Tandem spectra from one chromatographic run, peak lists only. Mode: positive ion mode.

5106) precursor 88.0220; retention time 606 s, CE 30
70.066, 100%; 72.999, 9%; 69.071, 6%; 56.050, 3%; 60.082, 3%

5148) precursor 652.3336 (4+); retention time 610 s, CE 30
518.278, 100%; 677.346, 80%; 562.780, 68%; 554.271, 53%; 563.277, 48%; 631.996, 46%; 619.316, 44%; 1211.583, 44%; 765.397, 42%; 678.015, 39%; 677.683, 39%; 568.270, 36%; 212.091, 30%; 1015.529, 29%; 668.344, 29%; 1212.587, 29%; 631.661, 28%; 761.403, 27%

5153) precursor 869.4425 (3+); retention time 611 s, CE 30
518.277, 100%; 562.784, 92%; 1341.682, 92%; 1342.704, 68%; 563.276, 51%; 554.271, 51%; 761.402, 47%; 1183.645, 39%; 554.764, 35%; 1454.793, 35%; 568.267, 35%; 1051.538, 34%; 619.317, 34%; 1112.579, 29%; 947.476, 28%; 1343.688, 27%; 983.557, 27%; 1016.020, 26%

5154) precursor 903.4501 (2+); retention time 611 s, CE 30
129.103, 100%; 1451.678, 60%; 1452.677, 43%; 1277.604, 42%; 337.224, 27%; 1278.601, 27%; 1364.626, 20%; 355.235, 18%; 1564.751, 17%; 242.151, 15%; 1365.633, 14%; 1453.662, 13%; 1565.752, 10%; 1279.592, 8%; 950.473, 7%; 1433.647, 7%; 171.114, 7%; 311.174, 6%

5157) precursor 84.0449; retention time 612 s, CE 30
84.045, 100%; 55.055, 22%; 56.050, 18%

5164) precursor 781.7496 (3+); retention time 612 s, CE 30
1178.673, 100%; 293.112, 94%; 868.459, 94%; 868.965, 87%; 1179.670, 69%; 203.140, 57%; 745.921, 53%; 710.395, 52%; 859.448, 45%; 313.151, 40%; 746.399, 39%; 265.117, 38%; 1150.672, 38%; 589.834, 36%; 869.476, 33%; 710.898, 32%; 859.951, 32%; 860.454, 26%

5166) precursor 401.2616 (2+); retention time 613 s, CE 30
89.060, 100%; 133.086, 73%; 177.113, 22%; 102.068, 16%; 124.081, 16%; 80.055, 14%; 155.099, 12%; 73.029, 8%; 87.045, 6%; 88.076, 5%; 146.094, 5%; 131.071, 4%; 134.090, 3%

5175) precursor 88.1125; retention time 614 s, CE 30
70.066, 100%; 72.999, 12%; 72.045, 3%; 56.051, 3%

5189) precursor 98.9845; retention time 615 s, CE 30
98.984, 100%; 83.086, 1%; 55.055, 1%; 71.050, 1%; 70.066, 1%; 72.045, 1%

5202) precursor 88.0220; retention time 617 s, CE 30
70.066, 100%; 72.999, 10%; 69.071, 7%; 56.051, 4%

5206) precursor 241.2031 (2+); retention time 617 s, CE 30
58.066, 100%; 342.267, 74%; 123.118, 34%; 241.203, 30%; 343.266, 18%; 81.070, 10%; 113.060, 10%; 140.144, 7%; 84.081, 6%; 121.102, 5%; 95.086, 5%; 183.103, 4%; 59.070, 4%; 135.117, 4%; 223.130, 3%; 205.123, 3%

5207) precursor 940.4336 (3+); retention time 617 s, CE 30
1001.974, 100%; 1002.455, 93%; 1002.965, 58%; 1116.533, 53%; 1116.038, 46%; 944.441, 33%; 1295.109, 31%; 1202.554, 30%; 1117.021, 28%; 686.379, 26%; 1202.043, 25%; 1158.558, 22%; 1203.064, 21%; 1295.586, 20%; 1231.046, 20%; 232.131, 19%; 1059.016, 19%; 1003.480, 19%

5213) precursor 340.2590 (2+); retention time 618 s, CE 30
114.092, 100%; 322.247, 18%; 566.428, 14%; 435.331, 14%; 209.164, 13%; 453.341, 13%; 436.324, 11%; 228.161, 9%; 226.193, 7%; 567.436, 6%; 331.255, 6%; 548.416, 6%; 113.108, 6%; 71.824, 6%; 96.082, 5%; 115.095, 5%; 452.355, 4%; 69.071, 4%

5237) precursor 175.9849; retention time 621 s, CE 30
88.022, 100%; 130.033, 95%; 114.957, 21%; 117.980, 17%; 115.964, 11%; 116.973, 10%; 84.960, 9%; 132.967, 7%; 131.036, 6%; 161.971, 5%; 143.959, 4%; 86.007, 3%

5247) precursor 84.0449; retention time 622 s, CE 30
84.045, 100%; 56.051, 21%; 55.055, 19%; 71.952, 1%

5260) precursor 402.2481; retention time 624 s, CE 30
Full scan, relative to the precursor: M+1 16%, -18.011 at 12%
123.082, 100%; 88.076, 96%; 169.087, 69%; 89.060, 65%; 278.007, 56%; 149.097, 53%; 103.057, 52%; 97.065, 51%; 99.044, 49%

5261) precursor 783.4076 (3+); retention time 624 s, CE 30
243.134, 100%; 971.005, 60%; 971.518, 54%; 403.145, 51%; 290.099, 51%; 197.128, 49%; 516.238, 42%; 385.137, 41%; 272.088, 39%; 957.011, 35%; 935.476, 34%; 957.518, 33%; 201.088, 31%; 1031.050, 28%; 277.120, 28%; 249.126, 28%; 1044.529, 26%; 972.005, 26%

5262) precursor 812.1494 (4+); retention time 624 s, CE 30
1082.514, 100%; 723.375, 76%; 916.455, 72%; 886.927, 65%; 722.858, 64%; 247.130, 63%; 896.448, 62%; 854.429, 58%; 939.456, 53%; 826.066, 49%; 1083.528, 45%; 705.358, 45%; 341.147, 44%; 679.359, 41%; 896.779, 41%; 1229.584, 36%; 541.766, 36%; 864.176, 36%

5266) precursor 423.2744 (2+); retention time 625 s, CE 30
89.060, 100%; 133.086, 70%; 177.112, 20%; 102.068, 18%; 80.055, 13%; 124.081, 10%; 155.099, 9%; 87.045, 8%; 146.094, 6%; 90.064, 6%; 134.090, 5%; 97.065, 5%; 819.619, 4%; 73.029, 4%

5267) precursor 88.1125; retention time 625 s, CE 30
70.066, 100%; 72.999, 8%; 56.050, 4%; 69.071, 3%

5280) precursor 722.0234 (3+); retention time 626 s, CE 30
247.130, 100%; 697.343, 88%; 916.455, 65%; 341.147, 61%; 276.169, 57%; 499.279, 48%; 1262.623, 47%; 1133.680, 47%; 437.137, 45%; 363.796, 42%; 201.125, 41%; 407.650, 41%; 414.880, 40%; 245.011, 37%

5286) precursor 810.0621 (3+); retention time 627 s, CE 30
243.133, 100%; 290.099, 62%; 385.138, 50%; 197.128, 49%; 403.145, 46%; 272.088, 45%; 962.003, 41%; 277.121, 40%; 516.226, 40%; 962.512, 40%; 201.087, 35%; 249.125, 34%; 1022.533, 31%; 926.483, 30%; 905.476, 28%; 1021.541, 27%; 1180.634, 26%; 1174.616, 24%

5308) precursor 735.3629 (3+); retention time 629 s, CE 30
226.118, 100%; 1341.682, 81%; 209.092, 69%; 1211.590, 67%; 814.898, 57%; 814.392, 53%; 244.129, 52%; 359.155, 51%; 216.100, 41%; 1342.685, 41%; 1212.578, 40%; 1324.689, 39%; 750.295, 38%; 246.146, 38%; 462.166, 37%; 1183.641, 34%; 212.091, 34%; 864.441, 33%

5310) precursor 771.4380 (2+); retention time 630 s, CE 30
197.128, 100%; 302.170, 99%; 169.135, 97%; 1212.727, 80%; 1213.728, 55%; 1002.560, 55%; 1030.563, 48%; 1240.718, 41%; 931.514, 34%; 1003.585, 32%; 1241.716, 30%; 1031.567, 25%; 903.498, 19%; 1214.730, 18%; 932.508, 17%; 211.145, 16%; 183.150, 16%; 303.174, 14%

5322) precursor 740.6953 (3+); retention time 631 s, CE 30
226.118, 100%; 441.636, 43%; 341.147, 41%; 209.091, 38%; 1316.092, 36%; 461.187, 36%; 166.085, 32%; 505.635, 30%

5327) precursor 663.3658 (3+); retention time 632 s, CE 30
214.119, 100%; 1164.637, 68%; 298.140, 55%; 796.397, 53%; 1008.536, 47%; 169.098, 42%; 1165.653, 37%; 895.451, 37%; 780.913, 36%; 1263.728, 28%; 1009.540, 22%; 186.124, 20%; 141.102, 20%; 781.438, 19%; 197.091, 18%; 1264.711, 17%; 797.403, 15%; 896.474, 14%

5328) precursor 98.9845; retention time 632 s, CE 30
98.984, 100%; 71.050, 1%; 55.055, 1%; 81.071, 1%; 70.066, 1%; 83.086, 1%; 72.045, 1%; 56.050, 1%

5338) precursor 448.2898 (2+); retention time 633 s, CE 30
70.066, 100%; 568.360, 80%; 86.097, 41%; 540.360, 28%; 132.102, 23%; 169.134, 22%; 569.364, 20%; 736.487, 18%; 197.130, 16%; 455.271, 15%; 328.223, 9%; 737.492, 8%; 541.371, 7%; 97.065, 7%; 123.082, 6%; 764.481, 6%; 412.892, 6%; 456.277, 5%

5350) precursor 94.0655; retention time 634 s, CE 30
94.066, 100%; 67.055, 6%; 91.055, 5%; 61.029, 5%; 53.040, 3%; 64.960, 3%

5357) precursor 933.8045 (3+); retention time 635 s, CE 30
235.146, 100%; 253.117, 50%; 1786.914, 26%; 285.154, 25%; 1274.666, 24%; 1787.846, 24%; 263.138, 22%; 1274.148, 21%; 434.205, 18%; 1485.787, 15%; 1050.541, 14%; 1354.451, 14%; 231.111, 13%; 448.222, 13%; 302.100, 13%; 775.402, 13%; 519.299, 12%; 243.112, 11%

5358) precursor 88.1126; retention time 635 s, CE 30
70.066, 100%; 72.999, 9%; 56.050, 4%; 60.082, 3%

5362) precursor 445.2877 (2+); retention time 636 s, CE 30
89.060, 100%; 133.086, 73%; 177.113, 21%; 102.068, 13%; 80.055, 9%; 155.100, 9%; 88.076, 8%; 87.045, 8%; 124.081, 8%; 169.087, 7%; 97.735, 5%; 113.060, 4%; 74.097, 4%; 146.094, 4%; 123.082, 4%; 73.029, 4%; 410.894, 4%; 99.045, 4%

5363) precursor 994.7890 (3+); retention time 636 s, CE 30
1001.972, 100%; 1002.482, 81%; 1002.967, 74%; 1116.529, 59%; 1202.547, 45%; 1117.029, 38%; 1116.040, 38%; 1330.600, 34%; 686.380, 34%; 1295.104, 32%; 1202.046, 32%; 1158.554, 30%; 1294.586, 29%; 944.474, 27%; 1331.118, 25%; 1281.078, 25%; 1003.483, 23%; 1058.498, 23%

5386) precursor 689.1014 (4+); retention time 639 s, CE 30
665.337, 100%; 726.372, 73%; 726.702, 72%; 636.303, 66%; 636.810, 64%; 627.805, 62%; 641.807, 61%; 1211.591, 53%; 727.036, 53%; 681.016, 48%; 650.305, 46%; 666.346, 45%; 680.686, 41%; 908.483, 41%; 692.858, 38%; 287.151, 36%; 637.315, 34%; 1020.520, 34%

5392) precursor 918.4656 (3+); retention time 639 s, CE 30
1341.687, 100%; 665.337, 87%; 636.307, 71%; 1342.711, 69%; 627.806, 55%; 636.809, 48%; 908.453, 41%; 1183.640, 38%; 1454.781, 36%; 666.345, 35%; 1254.657, 33%; 287.150, 30%; 1343.695, 30%; 641.808, 30%; 628.297, 29%; 983.555, 27%; 1455.773, 26%; 692.859, 25%

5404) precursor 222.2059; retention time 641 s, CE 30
177.128, 100%; 149.023, 50%; 178.123, 48%; 119.049, 30%; 123.080, 26%; 58.066, 26%; 161.097, 23%; 59.050, 20%; 205.123, 19%; 163.111, 19%; 142.834, 18%

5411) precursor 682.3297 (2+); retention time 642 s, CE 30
129.102, 100%; 226.157, 95%; 357.251, 88%; 159.093, 41%; 260.195, 32%; 155.082, 29%; 727.266, 26%; 890.319, 24%; 183.077, 20%; 358.253, 16%; 172.109, 16%; 154.098, 16%; 298.121, 14%; 528.177, 14%; 200.104, 13%; 470.204, 12%; 891.328, 12%; 102.055, 12%

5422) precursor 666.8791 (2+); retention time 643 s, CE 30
242.151, 100%; 313.188, 56%; 129.102, 46%; 315.131, 29%; 794.407, 27%; 204.134, 27%; 185.128, 23%; 478.196, 23%; 285.194, 20%; 591.278, 20%; 907.479, 18%; 407.158, 18%; 244.093, 17%; 398.276, 16%; 426.275, 16%; 157.133, 15%; 197.130, 15%; 278.116, 14%

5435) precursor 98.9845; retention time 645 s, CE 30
98.984, 100%; 71.050, 2%; 70.066, 1%; 83.086, 1%; 55.055, 1%; 82.030, 1%

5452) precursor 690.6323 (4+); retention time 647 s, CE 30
796.398, 100%; 1164.633, 71%; 298.140, 61%; 1008.560, 56%; 895.453, 55%; 780.917, 48%; 781.437, 41%; 1165.654, 35%; 896.469, 34%; 797.400, 33%; 1009.540, 31%; 630.367, 29%; 744.413, 28%; 283.177, 28%; 197.128, 27%; 1560.868, 27%; 1263.726, 25%; 958.528, 21%

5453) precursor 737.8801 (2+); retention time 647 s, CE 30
775.450, 100%; 229.118, 98%; 201.123, 86%; 300.157, 70%; 961.502, 52%; 1076.540, 47%; 776.449, 37%; 962.523, 24%; 1077.546, 22%; 565.315, 17%; 143.119, 15%; 1246.607, 13%; 1176.604, 11%; 1175.572, 11%; 1247.610, 10%; 171.113, 10%; 230.121, 10%; 166.087, 9%

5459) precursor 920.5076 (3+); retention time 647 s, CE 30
1560.812, 100%; 796.396, 94%; 1561.865, 87%; 1164.636, 80%; 895.472, 58%; 1008.536, 54%; 1165.652, 51%; 298.140, 50%; 283.177, 40%; 958.531, 38%; 1263.688, 37%; 797.394, 35%; 744.411, 33%; 1562.879, 32%; 1009.556, 30%; 857.491, 29%; 496.255, 29%; 896.469, 28%

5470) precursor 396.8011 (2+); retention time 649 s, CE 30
114.092, 100%; 566.425, 14%; 228.161, 13%; 226.193, 12%; 209.166, 11%; 322.249, 10%; 452.355, 10%; 435.331, 9%; 387.798, 9%; 453.342, 9%; 436.324, 8%; 549.404, 8%; 679.511, 7%; 548.416, 7%; 341.242, 6%; 388.298, 6%; 227.177, 6%; 115.076, 5%

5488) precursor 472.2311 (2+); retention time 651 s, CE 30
86.097, 100%; 76.022, 34%; 326.174, 34%; 454.232, 24%; 90.055, 23%; 114.055, 20%; 70.066, 17%; 525.269, 12%; 183.149, 10%; 315.131, 9%; 244.093, 8%; 211.145, 8%; 343.200, 7%; 429.177, 6%; 557.243, 6%; 203.139, 5%; 497.275, 5%; 628.273, 5%

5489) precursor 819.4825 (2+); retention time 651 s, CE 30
183.150, 100%; 211.145, 79%; 429.269, 53%; 298.179, 37%; 1209.702, 33%; 129.103, 28%; 219.135, 25%; 911.528, 21%; 1210.707, 18%; 201.122, 16%; 582.405, 16%; 200.139, 15%; 710.467, 15%; 469.316, 14%; 270.183, 14%; 1024.614, 13%; 443.225, 12%; 411.265, 12%

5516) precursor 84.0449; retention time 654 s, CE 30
84.045, 100%; 56.051, 21%; 55.055, 16%; 71.952, 1%; 53.040, 1%; 56.966, 1%

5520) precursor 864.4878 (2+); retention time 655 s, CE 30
1030.577, 100%; 1240.703, 91%; 1212.707, 75%; 266.151, 75%; 1002.573, 68%; 1241.698, 62%; 169.133, 48%; 488.268, 43%; 931.503, 42%; 284.160, 41%; 197.128, 40%; 1031.579, 39%; 1213.703, 39%; 1003.568, 31%; 187.109, 29%; 159.112, 23%; 365.220, 21%; 903.520, 19%

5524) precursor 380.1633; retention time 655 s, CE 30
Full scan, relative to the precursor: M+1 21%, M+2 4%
160.043, 100%; 176.071, 65%; 97.065, 5%; 189.070, 4%; 161.046, 4%; 354.837, 4%; 123.082, 3%

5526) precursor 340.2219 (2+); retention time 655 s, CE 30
158.117, 100%; 59.050, 26%; 116.071, 21%; 416.262, 15%; 98.097, 13%; 97.065, 12%; 89.060, 12%; 153.092, 10%; 125.097, 10%; 69.071, 9%; 159.121, 8%; 113.060, 8%; 176.129, 7%; 72.082, 7%; 109.101, 5%; 123.082, 5%; 131.071, 5%; 87.045, 4%

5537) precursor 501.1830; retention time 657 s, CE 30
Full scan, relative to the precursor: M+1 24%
160.043, 100%; 176.071, 40%; 122.028, 18%; 217.064, 17%; 335.103, 14%; 148.075, 9%; 120.081, 7%; 71.098, 6%; 123.082, 6%

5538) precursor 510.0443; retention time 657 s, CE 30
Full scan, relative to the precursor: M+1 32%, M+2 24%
289.029, 100%; 240.991, 57%; 260.025, 44%; 284.060, 27%; 222.980, 26%; 285.067, 26%; 307.034, 21%; 300.958, 20%; 254.969, 18%; 186.979, 15%; 192.011, 15%; 217.042, 10%; 245.036, 9%; 363.046, 9%; 271.019, 7%; 243.022, 7%; 317.040, 7%; 168.970, 7%

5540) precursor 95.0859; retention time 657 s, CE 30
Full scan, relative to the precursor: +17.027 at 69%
95.086, 100%; 67.055, 62%; 93.071, 14%; 50.059, 13%; 91.968, 11%

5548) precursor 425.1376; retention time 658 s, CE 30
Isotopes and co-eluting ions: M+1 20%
160.043, 100%; 217.063, 37%; 176.071, 15%; 220.042, 13%; 114.038, 8%; 335.103, 7%; 116.071, 6%; 91.055, 5%; 148.060, 4%; 317.093, 4%; 172.043, 3%; 88.076, 3%

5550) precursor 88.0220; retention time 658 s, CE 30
70.066, 100%; 72.999, 11%; 69.071, 5%; 56.051, 5%

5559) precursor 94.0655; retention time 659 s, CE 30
94.066, 100%; 67.055, 6%; 61.029, 4%; 53.040, 4%

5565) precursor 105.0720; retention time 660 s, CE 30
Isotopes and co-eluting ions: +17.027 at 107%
105.071, 100%; 60.082, 39%; 91.057, 38%; 73.047, 27%; 79.055, 25%; 103.054, 17%; 53.040, 14%; 72.938, 12%; 58.066, 10%

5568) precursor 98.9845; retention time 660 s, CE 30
98.984, 100%; 83.086, 2%; 71.050, 1%; 55.055, 1%; 70.066, 1%; 80.975, 1%; 58.030, 1%

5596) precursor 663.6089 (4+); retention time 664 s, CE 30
247.131, 100%; 201.123, 91%; 225.125, 91%; 693.376, 62%; 693.704, 62%; 1154.118, 59%; 243.133, 55%; 627.674, 52%; 687.373, 52%; 1140.113, 52%; 687.710, 47%; 1153.631, 46%; 911.972, 46%; 769.758, 45%; 627.346, 44%; 912.463, 43%; 229.118, 42%; 1019.034, 41%

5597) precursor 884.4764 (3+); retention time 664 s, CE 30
1154.115, 100%; 1153.633, 83%; 1154.632, 55%; 225.122, 51%; 1140.115, 50%; 1139.603, 40%; 247.131, 40%; 1075.589, 37%; 1140.623, 37%; 243.134, 35%; 1465.835, 32%; 1075.089, 29%; 201.123, 29%; 1466.801, 28%; 1155.118, 26%; 1149.112, 24%; 1261.171, 24%; 841.430, 24%

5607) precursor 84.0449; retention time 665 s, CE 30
84.045, 100%; 56.051, 19%; 55.055, 17%; 71.953, 1%

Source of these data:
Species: Homo sapiens
Acquired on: Agilent 6545 QTOF
Genotype: KDM2B knockdown (shKDM2B)
Material: breast cancer cells
Extract: 80% methanol
Strain: MDA-MB-231
This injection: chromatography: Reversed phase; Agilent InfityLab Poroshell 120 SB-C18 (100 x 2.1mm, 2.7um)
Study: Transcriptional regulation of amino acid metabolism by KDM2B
